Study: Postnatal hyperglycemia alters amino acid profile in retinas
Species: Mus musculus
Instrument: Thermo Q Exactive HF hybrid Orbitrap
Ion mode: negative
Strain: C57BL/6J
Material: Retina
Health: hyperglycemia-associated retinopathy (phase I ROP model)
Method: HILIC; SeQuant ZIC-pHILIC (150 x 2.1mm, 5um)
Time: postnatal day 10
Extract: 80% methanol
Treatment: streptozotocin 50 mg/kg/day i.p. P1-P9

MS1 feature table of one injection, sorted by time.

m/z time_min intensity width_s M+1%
214.1048 12.10 3.8e4 10 -
111.0188 12.10 3.1e4 50 -
259.0543 12.10 2.6e4 8 -
247.0930 12.10 2.3e4 12 -
296.0620 12.10 2.0e4 10 -
212.5066 12.10 1.9e4 10 -
370.0567 12.10 1.7e4 10 -
192.0129 12.12 1.1e5 17 -
146.0270 12.12 8.6e4 15 -
107.0351 12.12 8.5e4 7 -
80.9640 12.12 8.3e4 52 -
182.0119 12.12 5.5e4 12 -
109.0396 12.12 4.7e4 7 -
166.0135 12.12 4.5e4 25 -
456.0660 12.12 2.9e4 14 -
454.1332 12.12 2.6e4 12 -
159.9917 12.12 2.1e4 16 -
210.0327 12.12 2.0e4 16 -
119.0338 12.12 1.9e4 25 -
538.0850 12.12 1.9e4 8 -
221.0660 12.12 1.9e4 39 -
150.9934 12.12 1.8e4 15 -
149.0445 12.12 1.7e4 22 -
91.0289 12.12 1.7e4 12 -
446.1180 12.12 1.7e4 8 -
149.0310 12.12 1.6e4 16 -
108.0412 12.15 1.6e5 13 -
382.0450 12.15 1.3e5 17 -
162.0397 12.15 1.1e5 18 -
430.1020 12.15 9.9e4 9 20
366.0498 12.15 8.2e4 14 -
239.0767 12.15 7.8e4 17 -
307.1144 12.15 5.6e4 17 -
68.0493 12.15 4.0e4 17 -
243.0981 12.15 3.4e4 15 -
399.1188 12.15 3.3e4 16 -
401.0058 12.15 3.2e4 12 -
489.1606 12.15 3.1e4 10 -
363.9831 12.15 3.1e4 26 -
420.0370 12.15 2.8e4 8 -
344.1195 12.15 2.3e4 10 -
389.1443 12.15 1.8e4 9 -
188.0168 12.15 1.7e4 17 -
553.0477 12.15 1.7e4 8 -
381.0431 12.17 1.5e5 14 -
385.0502 12.17 7.2e4 13 42
144.0267 12.17 3.6e4 14 -
514.0538 12.17 3.4e4 12 -
104.0150 12.17 3.2e4 15 -
112.0178 12.17 3.1e4 14 -
260.0228 12.17 3.0e4 14 -
434.1093 12.17 2.1e4 9 -
247.0485 12.17 2.0e4 18 -
515.0564 12.17 1.9e4 13 -
313.0037 12.17 1.8e4 42 -
513.1229 12.17 1.6e4 9 -
303.0350 12.20 8.0e4 15 24
259.0220 12.20 7.9e4 16 -
429.0580 12.20 6.3e4 14 -
250.0928 12.20 3.5e4 17 -
94.9628 12.20 3.2e4 32 -
122.0236 12.20 2.4e4 29 -
260.0580 12.20 1.9e4 14 -
89.0082 12.20 1.8e4 27 -
428.0262 12.23 6.5e4 18 13
146.9965 12.23 5.1e4 9 -
116.9952 12.23 1.9e4 9 -
549.1005 12.23 1.8e4 17 -
192.0170 12.25 3.2e4 11 -
191.9963 12.25 1.8e4 14 -
144.0291 12.25 1.8e4 19 -
106.0399 12.27 1.5e5 5 -
185.0559 12.27 4.0e4 13 -
338.0550 12.27 3.5e4 13 -
296.0861 12.27 3.5e4 17 -
73.0283 12.29 7.5e4 29 -
628.0568 12.29 6.6e4 18 22
232.0099 12.29 3.8e4 15 -
211.9991 12.29 2.0e4 15 -
322.0441 12.29 1.7e4 18 -
196.0695 12.31 3.8e4 13 -
360.0159 12.31 3.6e4 9 -
306.0663 12.31 3.1e4 13 25
278.0337 12.31 2.6e4 29 -
295.0666 12.31 1.7e4 10 -
379.0280 12.31 1.6e4 8 -
91.0388 12.31 1.6e4 12 -
328.9806 12.33 2.5e4 12 -
193.0344 12.33 2.3e4 27 -
361.0177 12.33 2.0e4 12 -
283.0980 12.33 1.8e4 18 -
85.0283 12.36 1.2e5 23 -
103.0389 12.36 7.8e4 19 -
251.0032 12.36 7.1e4 13 -
147.0613 12.36 6.0e4 9 -
148.0426 12.36 2.5e4 21 -
317.0276 12.36 1.9e4 9 -
250.0068 12.36 1.7e4 12 -
397.1298 12.38 3.5e4 18 -
339.0567 12.38 3.5e4 13 -
